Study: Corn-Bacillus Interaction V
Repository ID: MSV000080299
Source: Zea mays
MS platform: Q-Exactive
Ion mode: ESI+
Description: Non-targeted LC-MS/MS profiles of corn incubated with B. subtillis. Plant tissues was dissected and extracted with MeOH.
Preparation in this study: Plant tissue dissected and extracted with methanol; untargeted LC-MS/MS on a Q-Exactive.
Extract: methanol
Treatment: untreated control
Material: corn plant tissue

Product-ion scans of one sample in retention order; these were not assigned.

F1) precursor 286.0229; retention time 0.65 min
263.0072 | 999; 244.9967 | 655; 219.0177 | 356; 173.0122 | 267; 201.0069 | 219; 186.9915 | 188; 155.0016 | 154; 237.0281 | 96; 205.0021 | 95; 264.0105 | 87; 130.9819 | 84; 182.9965 | 78; 175.0278 | 74; 246.0002 | 70; 226.9860 | 58; 158.9965 | 52; 168.9806 | 48; 250.9672 | 40; 281.0181 | 38; 157.0172 | 36; 191.0228 | 34; 196.9924 | 32; 248.9925 | 30; 268.9766 | 27; 164.0345 | 26; 220.0212 | 25; 88.9911 | 21; 286.0222 | 21; 174.0155 | 21; 116.9661 | 21; 140.9859 | 21

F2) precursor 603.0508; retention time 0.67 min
263.0072 | 999; 244.9968 | 699; 219.0178 | 692; 201.0070 | 453; 415.0185 | 401; 173.0122 | 131; 175.0278 | 120; 237.0282 | 112; 186.9914 | 110; 264.0108 | 92; 205.0021 | 80; 371.0302 | 80; 416.0231 | 68; 155.0016 | 67; 182.9994 | 65; 433.0277 | 62; 157.0173 | 61; 226.9905 | 59; 246.0002 | 55; 244.9732 | 41; 220.0249 | 41; 397.0058 | 39; 88.9919 | 38; 202.0111 | 37; 281.0185 | 34; 313.0221 | 31; 327.0386 | 31; 382.9995 | 27; 401.0095 | 26; 353.0247 | 24; 357.0206 | 23; 161.0148 | 22; 301.0647 | 22; 168.9834 | 21

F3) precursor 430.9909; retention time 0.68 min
263.0073 | 999; 216.9800 | 837; 219.0214 | 724; 244.9965 | 660; 104.9634 | 585; 172.9899 | 543; 170.9740 | 409; 201.0101 | 398; 178.0498 | 287; 90.9477 | 287; 202.9635 | 263; 266.9965 | 253; 252.0506 | 252; 184.9559 | 248; 188.9847 | 240; 186.9937 | 236; 122.9753 | 218; 239.0040 | 208; 310.9901 | 206; 175.0309 | 197; 173.0147 | 188; 237.0315 | 174; 242.9630 | 167; 174.9710 | 159; 132.9602 | 156; 150.9712 | 146; 198.9720 | 142; 155.0035 | 138; 191.0026 | 137; 144.9602 | 137; 158.9759 | 131; 415.0252 | 123; 187.0063 | 107; 278.9615 | 105; 213.0232 | 76; 234.9925 | 75

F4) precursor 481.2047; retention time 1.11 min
319.1512 | 999; 277.1290 | 581; 302.1245 | 290; 481.2058 | 246; 320.1596 | 159; 278.1367 | 97; 259.1208 | 34; 303.1299 | 31; 391.0341 | 27; 301.1415 | 26; 324.0948 | 26; 367.7336 | 26; 393.8298 | 24; 199.9552 | 22; 77.8867 | 22

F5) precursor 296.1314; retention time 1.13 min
234.1126 | 999; 136.0619 | 606; 177.0548 | 557; 232.9286 | 240; 250.9383 | 218; 235.1162 | 181; 135.0441 | 94; 178.0603 | 77; 84.9606 | 61; 145.0308 | 59; 234.0912 | 51; 256.9115 | 47; 204.9363 | 44; 214.9209 | 41; 228.9157 | 21; 158.9294 | 21; 222.9468 | 21

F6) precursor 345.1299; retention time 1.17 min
345.1301 | 999; 102.0915 | 436; 85.0294 | 264; 145.0516 | 156; 185.0810 | 113; 183.0653 | 64; 302.1278 | 56; 237.0314 | 51; 232.9312 | 49; 97.0293 | 47; 132.0459 | 43; 259.1208 | 38; 123.1181 | 37; 84.9605 | 37; 219.0199 | 36; 136.0767 | 34; 127.0401 | 31; 261.0675 | 31; 128.1081 | 29; 214.0002 | 27; 193.9035 | 27

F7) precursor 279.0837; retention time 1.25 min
200.9216 | 999; 149.0253 | 713; 84.9606 | 695; 228.9166 | 686; 219.0602 | 621; 256.9127 | 495; 101.0609 | 478; 218.9320 | 465; 80.9485 | 393; 274.9215 | 247; 85.0292 | 242; 246.9272 | 227; 81.0705 | 174; 149.0145 | 165; 234.9641 | 160; 256.8870 | 137; 214.9252 | 131; 157.0205 | 127; 206.0083 | 120; 234.1699 | 114; 138.8421 | 107; 76.0189 | 89

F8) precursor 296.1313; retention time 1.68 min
234.1127 | 999; 177.0549 | 451; 232.9283 | 400; 250.9387 | 196; 235.1164 | 153; 204.9334 | 78; 178.0581 | 56; 214.9208 | 52; 84.9608 | 49; 234.0915 | 49; 145.0304 | 49; 176.9407 | 48; 186.9261 | 39; 222.9479 | 38; 158.9303 | 31; 232.9070 | 24

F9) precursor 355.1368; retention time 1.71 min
355.1363 | 999; 163.0392 | 610; 121.0285 | 532; 164.0450 | 93; 275.0712 | 86; 90.9775 | 82; 117.0919 | 79; 219.0188 | 77; 85.0289 | 64; 237.0311 | 43; 122.0330 | 43; 193.0862 | 42; 327.0797 | 42; 308.9021 | 39; 279.0569 | 37; 101.0606 | 37; 145.0303 | 34; 211.0982 | 32; 191.0700 | 31; 309.0671 | 31; 193.1458 | 31; 185.0448 | 28; 284.0784 | 27; 192.0729 | 22; 167.0722 | 22; 164.0798 | 21; 97.0294 | 20; 194.0464 | 20

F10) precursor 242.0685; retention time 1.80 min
224.0558 | 999; 197.0121 | 576; 196.0609 | 457; 209.0324 | 346; 215.0232 | 199; 166.0506 | 161; 194.0116 | 150; 225.0625 | 108; 158.9987 | 91; 98.9765 | 89; 116.9874 | 85; 181.0391 | 76; 138.0566 | 75; 179.0035 | 64; 153.0431 | 61; 197.0661 | 37; 102.0926 | 37; 220.9085 | 33; 123.1184 | 28; 168.0668 | 27; 134.9977 | 25; 177.0089 | 24; 124.0410 | 23; 210.0375 | 23; 86.0972 | 22; 113.0607 | 22; 84.9606 | 21

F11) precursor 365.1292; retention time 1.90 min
140.0683 | 999; 205.0473 | 108; 185.0426 | 104; 141.0719 | 92; 169.0338 | 75; 90.9773 | 21

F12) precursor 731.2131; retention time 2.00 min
178.0500 | 999; 196.0607 | 269; 194.0450 | 233; 166.0501 | 202; 179.0535 | 113; 212.0556 | 100; 150.0552 | 99; 197.0639 | 29; 195.0486 | 25

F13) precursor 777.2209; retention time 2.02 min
194.0450 | 999; 224.0557 | 935; 166.0501 | 865; 196.0607 | 574; 212.0555 | 388; 242.0661 | 216; 225.0593 | 124; 181.0370 | 119; 195.0485 | 109; 167.0536 | 77; 197.0640 | 61; 137.0473 | 52; 153.0546 | 52; 213.0591 | 46; 123.0441 | 44; 138.0552 | 41; 110.0602 | 37; 243.0694 | 27; 447.3472 | 27; 122.0602 | 24; 95.0491 | 24

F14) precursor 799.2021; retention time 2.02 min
426.1010 | 999; 185.0422 | 828; 231.0477 | 473; 427.1045 | 196; 203.0527 | 176; 191.0554 | 145; 396.0906 | 137; 186.0459 | 61; 232.0511 | 42; 209.9852 | 39; 266.9824 | 32; 246.0371 | 32; 495.0833 | 32; 218.0430 | 30; 409.0980 | 30; 428.1057 | 29; 166.0500 | 28; 169.0475 | 28; 397.0941 | 26; 190.0477 | 22; 249.9799 | 22; 477.0730 | 22; 291.9903 | 21

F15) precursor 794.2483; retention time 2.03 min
224.0557 | 999; 196.0607 | 609; 242.0661 | 560; 194.0450 | 208; 166.0501 | 198; 212.0555 | 132; 225.0594 | 126; 181.0371 | 102; 243.0694 | 66; 197.0639 | 51; 153.0546 | 43; 85.0287 | 38; 137.0474 | 30; 447.3472 | 30; 195.0487 | 25

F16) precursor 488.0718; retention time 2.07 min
300.0383 | 999; 284.0440 | 916; 324.0398 | 846; 342.0499 | 603; 302.0545 | 550; 140.0700 | 403; 340.0406 | 343; 312.0433 | 246; 358.0493 | 138; 318.0535 | 125; 322.0274 | 118; 84.9604 | 116; 301.0467 | 112; 382.0504 | 109; 162.9928 | 109; 237.0307 | 106; 98.9763 | 100; 282.0292 | 94; 97.0292 | 89; 85.0290 | 89; 116.9868 | 89; 166.0520 | 87; 247.0168 | 83; 270.0303 | 80; 266.0353 | 80; 285.0509 | 76; 254.0370 | 72; 298.0287 | 72; 219.0191 | 71; 158.9974 | 62; 408.7094 | 61; 109.1235 | 57; 90.8778 | 52

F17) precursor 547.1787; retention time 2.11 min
547.1790 | 999; 251.0886 | 105; 250.0851 | 74; 205.0505 | 73; 194.0479 | 66; 433.0865 | 26; 319.0810 | 25; 147.0457 | 24; 97.0292 | 23; 308.8977 | 18; 147.0815 | 17; 211.0978 | 17; 274.0371 | 17; 281.8372 | 16; 217.8974 | 15

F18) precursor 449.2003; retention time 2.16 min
287.1463 | 999; 288.1497 | 145; 449.1992 | 116; 215.1257 | 116

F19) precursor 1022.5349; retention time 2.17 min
493.2811 | 999; 494.2844 | 407; 265.0862 | 125; 495.2886 | 86; 531.2362 | 84; 155.1182 | 72; 251.0741 | 48; 464.2618 | 44; 229.2061 | 43; 493.2150 | 40; 98.0974 | 38; 266.0938 | 35; 493.1801 | 32; 100.0765 | 25; 214.1933 | 25; 450.2394 | 21

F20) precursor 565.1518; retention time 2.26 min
140.0683 | 999; 505.2810 | 228; 506.2846 | 137; 379.0809 | 132; 325.0710 | 119; 427.1025 | 116; 265.0863 | 109; 349.0768 | 77; 409.0990 | 72; 511.1293 | 57; 295.0628 | 55; 337.0746 | 35; 391.0871 | 33; 499.1281 | 30; 194.0471 | 30; 361.0733 | 27; 121.0293 | 26; 507.2996 | 25; 266.0923 | 24; 410.1027 | 24; 462.2458 | 24; 529.1408 | 23; 457.1087 | 22; 428.1157 | 21; 321.0769 | 21

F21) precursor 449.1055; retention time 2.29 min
449.1053 | 999; 192.0394 | 277; 209.0807 | 76; 279.0468 | 58; 193.0491 | 58; 205.0862 | 55; 418.0898 | 54; 167.0728 | 40; 419.1019 | 38; 151.0771 | 28; 179.0722 | 28; 119.0505 | 28; 181.0882 | 26; 161.0615 | 25; 149.0616 | 25; 177.0570 | 20; 177.0171 | 19; 147.0454 | 16; 121.0665 | 12; 191.0727 | 12; 140.0692 | 11; 91.0548 | 11; 187.0786 | 11; 180.0803 | 9; 192.0792 | 9; 235.0990 | 9; 135.0451 | 9; 107.0503 | 9; 280.0526 | 9; 85.0291 | 9; 169.0490 | 8; 105.0345 | 8; 287.1502 | 8; 127.0403 | 7; 339.1282 | 7; 194.0492 | 6

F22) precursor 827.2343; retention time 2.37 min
409.0982 | 999; 379.0876 | 372; 185.0422 | 337; 231.0477 | 317; 410.1031 | 295; 246.0372 | 282; 169.0472 | 263; 440.1166 | 251; 157.0473 | 181; 113.0210 | 166; 125.0210 | 133; 97.0261 | 133; 96.0183 | 132; 141.0523 | 131; 230.0425 | 125; 95.0104 | 119; 186.0497 | 117; 127.0366 | 116; 128.0446 | 115; 266.9821 | 100; 380.0919 | 79; 260.0527 | 77; 158.0552 | 70; 114.0291 | 59; 277.0551 | 56; 441.1198 | 54; 218.0419 | 54; 156.0394 | 48; 224.9720 | 46; 168.0395 | 46; 83.0105 | 44; 411.1068 | 42; 203.0527 | 38; 201.0370 | 37; 139.0367 | 32; 200.0317 | 30

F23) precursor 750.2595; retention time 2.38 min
363.1418 | 999; 379.0880 | 981; 231.0476 | 347; 185.0425 | 332; 380.0925 | 244; 364.1457 | 180; 410.1064 | 175; 169.0496 | 159; 113.0211 | 122; 157.0497 | 112; 96.0182 | 105; 203.0557 | 104; 95.0106 | 87; 97.0260 | 83; 186.0523 | 75; 125.0225 | 71; 141.0543 | 70; 151.0407 | 69; 127.0386 | 64; 230.0463 | 61; 128.0457 | 59; 363.1006 | 54; 158.0573 | 51; 200.0347 | 51; 147.0456 | 44; 168.0405 | 32; 201.0396 | 24; 216.0293 | 24; 156.0408 | 22; 139.0376 | 21

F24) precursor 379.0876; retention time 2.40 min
169.0474 | 999; 97.0262 | 647; 141.0524 | 577; 95.0105 | 568; 113.0210 | 566; 157.0474 | 483; 96.0183 | 462; 127.0367 | 430; 125.0210 | 377; 379.0877 | 223; 83.0106 | 185; 128.0447 | 178; 139.0367 | 138; 186.0500 | 125; 158.0549 | 111; 114.0295 | 97; 216.0268 | 97; 111.0416 | 94; 170.0508 | 92; 156.0394 | 88; 107.0105 | 86; 185.0423 | 81; 110.0339 | 79; 151.0368 | 72; 155.0337 | 70; 203.0527 | 69; 168.0398 | 65; 200.0319 | 59; 218.0421 | 59; 112.0133 | 59; 111.0054 | 57; 79.0158 | 51; 120.0198 | 41; 84.0191 | 39; 98.0350 | 39; 142.0573 | 37

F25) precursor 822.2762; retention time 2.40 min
196.0606 | 999; 224.0557 | 396; 166.0501 | 356; 256.0816 | 247; 181.0374 | 127; 194.0451 | 121; 225.0619 | 106; 197.0637 | 85; 226.0720 | 71; 435.1282 | 69; 153.0546 | 58; 379.0947 | 51; 257.0899 | 45; 238.0741 | 34; 137.0488 | 34

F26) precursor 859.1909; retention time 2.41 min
237.0283 | 999; 247.0124 | 872; 219.0178 | 839; 265.0232 | 716; 441.0593 | 646; 84.9600 | 328; 98.9758 | 278; 268.0171 | 254; 201.0101 | 246; 294.0332 | 245; 304.0180 | 232; 128.9875 | 212; 162.9934 | 205; 144.9826 | 190; 116.9873 | 189; 312.0442 | 179; 177.0101 | 173; 205.0052 | 170; 161.0146 | 164; 363.0670 | 160; 189.0087 | 152; 413.0702 | 145; 170.9977 | 136; 186.9936 | 95; 442.0692 | 94; 395.0558 | 93; 293.0221 | 92; 158.9981 | 91; 143.0030 | 88; 184.0063 | 85; 198.9939 | 85; 146.9981 | 80; 396.0636 | 78; 322.0277 | 77; 472.0837 | 77; 306.0312 | 71

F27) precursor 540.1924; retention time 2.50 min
209.0811 | 999; 149.0599 | 472; 177.0573 | 378; 181.0861 | 341; 153.0929 | 153; 121.0659 | 137; 210.0862 | 133; 106.0424 | 73; 140.0699 | 68; 93.0340 | 66; 125.0606 | 50; 150.0650 | 41; 151.0405 | 35; 303.8958 | 35; 103.0304 | 32; 155.8042 | 30

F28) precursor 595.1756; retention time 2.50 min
287.1022 | 999; 535.1562 | 265; 256.0841 | 249; 151.0390 | 217; 288.1052 | 216; 121.0297 | 170; 227.0840 | 69; 260.0943 | 55; 270.0786 | 42; 127.0401 | 42; 347.1328 | 37; 259.1126 | 35; 501.4388 | 33; 109.0293 | 32; 152.0438 | 30; 95.8854 | 29; 76.0940 | 26

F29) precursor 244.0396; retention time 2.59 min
198.0106 | 999; 197.0148 | 252; 179.9998 | 199; 84.9606 | 175; 216.0213 | 71; 169.0879 | 70; 105.0344 | 67; 121.1024 | 64; 86.0969 | 62; 215.0253 | 61; 123.0819 | 57; 149.0974 | 56; 199.0142 | 52; 83.0860 | 40

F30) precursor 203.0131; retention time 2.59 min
150.0313 | 999; 139.9824 | 756; 141.0277 | 464; 162.0077 | 325; 84.9598 | 273; 190.0500 | 219; 127.0301 | 115; 143.9987 | 105; 147.0459 | 101; 118.0240 | 98; 159.0378 | 75; 116.9671 | 47; 102.9712 | 40; 163.0025 | 37; 113.9651 | 31; 128.9513 | 29; 163.9422 | 29; 146.9631 | 27; 180.0189 | 27; 138.9871 | 26; 118.0885 | 25; 131.9753 | 25; 107.0860 | 23; 92.0547 | 23; 127.0410 | 23; 157.1035 | 23; 113.1432 | 22

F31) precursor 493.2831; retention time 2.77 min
493.2812 | 999; 265.0857 | 321; 155.1201 | 223; 209.0810 | 167; 251.0745 | 131; 229.2058 | 124; 98.0973 | 114; 119.0508 | 106; 129.1403 | 102; 149.0615 | 98; 214.1938 | 49; 177.0560 | 45; 266.0927 | 44; 84.0817 | 43; 100.0765 | 41; 464.2589 | 41; 322.1475 | 36; 450.2434 | 31; 153.0918 | 29; 120.0585 | 29; 181.0878 | 27; 121.0661 | 27; 112.1131 | 26; 275.0531 | 25; 147.0465 | 23; 90.9770 | 23; 93.0344 | 23; 124.0882 | 21; 466.9369 | 21; 212.1790 | 20; 91.0346 | 20

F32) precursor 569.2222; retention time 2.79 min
569.2202 | 999; 287.1470 | 170; 431.1961 | 89; 109.0291 | 43; 215.1270 | 40; 536.2101 | 27; 260.9295 | 23; 311.0278 | 23; 333.2569 | 22

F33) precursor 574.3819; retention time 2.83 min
140.0683 | 999; 117.0912 | 249; 121.0298 | 207; 367.2740 | 82; 175.1344 | 45; 358.3729 | 40; 374.2572 | 38; 98.8991 | 33

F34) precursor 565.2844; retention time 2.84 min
403.2303 | 999; 331.2086 | 512; 565.2827 | 321; 404.2339 | 292; 332.2114 | 90; 403.1816 | 46; 331.1730 | 30

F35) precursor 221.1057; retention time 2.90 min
90.9767 | 999; 119.0493 | 558; 178.1226 | 517; 163.0391 | 349; 199.9969 | 311; 176.9809 | 263; 135.0454 | 171; 91.0552 | 163; 163.0774 | 149; 205.1340 | 121; 174.9873 | 116; 161.1342 | 47; 84.9606 | 41; 157.9756 | 39; 119.0867 | 37; 194.9936 | 36; 145.0670 | 35; 105.0709 | 35; 111.9693 | 35; 153.9817 | 33; 203.1817 | 32; 95.0860 | 31; 109.1025 | 30; 147.1188 | 30; 193.1263 | 29; 166.8807 | 29; 152.1470 | 26

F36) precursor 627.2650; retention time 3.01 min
627.2630 | 999; 273.1665 | 155; 345.1890 | 144; 489.2363 | 26; 346.1954 | 21; 176.8472 | 15

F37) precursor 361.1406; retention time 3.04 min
301.1179 | 999; 302.1215 | 234; 269.0915 | 146; 241.1011 | 146; 270.1022 | 99; 273.1277 | 98; 274.1097 | 76; 149.0253 | 62; 301.0866 | 52; 242.1064 | 40; 214.0522 | 32; 275.1148 | 26; 288.0896 | 25; 143.0960 | 23; 90.9773 | 21

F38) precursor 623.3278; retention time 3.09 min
461.2721 | 999; 389.2512 | 635; 623.3245 | 531; 462.2754 | 260; 551.3148 | 123; 390.2593 | 61; 127.0403 | 47; 460.8524 | 30; 347.9200 | 29; 136.8861 | 25; 183.1283 | 24

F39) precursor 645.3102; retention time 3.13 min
645.3090 | 999; 131.0705 | 387; 483.2632 | 120; 439.3012 | 45; 340.9720 | 37; 542.2018 | 34; 226.8788 | 31; 207.1264 | 28; 152.9324 | 28; 103.0765 | 25; 118.9381 | 25; 89.0997 | 25

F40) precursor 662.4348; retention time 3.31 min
117.0911 | 999; 175.1330 | 465; 233.1748 | 155; 483.3518 | 145; 115.0768 | 80; 447.3509 | 78; 118.0958 | 75; 101.0972 | 47; 309.2315 | 47; 291.2199 | 45; 484.3611 | 28; 251.1884 | 24; 176.1376 | 22; 234.1809 | 22; 99.0811 | 21
